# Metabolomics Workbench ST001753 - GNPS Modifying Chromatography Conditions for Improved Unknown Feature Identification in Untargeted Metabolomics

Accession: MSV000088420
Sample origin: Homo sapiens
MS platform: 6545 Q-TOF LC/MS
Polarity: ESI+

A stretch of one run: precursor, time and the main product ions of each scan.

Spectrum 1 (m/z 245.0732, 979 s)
strong (>30%): 245.073
medium (5-30%): 199.070
weak (<5%): 185.052

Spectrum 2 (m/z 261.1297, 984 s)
strong (>30%): 261.129
medium (5-30%): 131.086
weak (<5%): 214.209 220.132

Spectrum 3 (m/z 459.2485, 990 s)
strong (>30%): 45.045
medium (5-30%): 119.083 329.156 253.098 133.065 197.079 415.207
weak (<5%): 237.116 269.125 281.737

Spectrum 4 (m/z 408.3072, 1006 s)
strong (>30%): 81.018 250.177
medium (5-30%): 57.035 272.053 197.163 78.983 236.159 206.145 195.119 294.200 266.175 408.302 94.024 276.189 334.228 57.070 89.058 307.209 208.074 357.213 136.073 254.205 237.114 219.123 292.184 390.292 253.114 236.095
weak (<5%): 95.034 178.113 248.153 81.048 84.087 235.102 150.086 45.032

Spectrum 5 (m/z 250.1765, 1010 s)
strong (>30%): 147.107 250.175 92.046 191.119 135.081
weak (<5%): 147.174

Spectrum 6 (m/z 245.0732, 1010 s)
strong (>30%): 245.073 184.143
medium (5-30%): 143.030 228.045
weak (<5%): 184.183 143.060

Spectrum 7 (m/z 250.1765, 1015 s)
strong (>30%): 134.033 98.981 186.115 250.174
medium (5-30%): 223.968 205.102 134.075

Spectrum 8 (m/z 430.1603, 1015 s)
strong (>30%): 430.157
medium (5-30%): 150.993 249.988 226.955 254.137 70.066 311.293 226.045 363.006 294.037
weak (<5%): 162.049 263.200 284.088 293.998 293.111 90.976 275.100 144.056 229.024 255.127

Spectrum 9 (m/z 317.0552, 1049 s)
strong (>30%): 317.057 271.047 213.043
medium (5-30%): 243.054 231.068 143.027 299.041 214.042 228.173 169.051 152.074
weak (<5%): 300.045 271.740 272.050 271.832 74.058

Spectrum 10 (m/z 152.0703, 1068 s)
strong (>30%): 110.060 152.069 43.019 106.064
medium (5-30%): 124.072 93.032 134.062 93.056 107.071 92.048
weak (<5%): 134.096 124.105

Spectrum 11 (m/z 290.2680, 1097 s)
strong (>30%): 242.247 290.271
medium (5-30%): 58.066 100.112 88.075 272.257 44.051 74.060 122.078 56.049
weak (<5%): 243.244 45.034 240.870 44.064

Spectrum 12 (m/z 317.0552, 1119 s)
strong (>30%): 317.055 271.049
medium (5-30%): 213.044 299.041 243.053
weak (<5%): 45.045 130.007 169.054 271.875 281.150 88.075 255.054 271.020 43.019
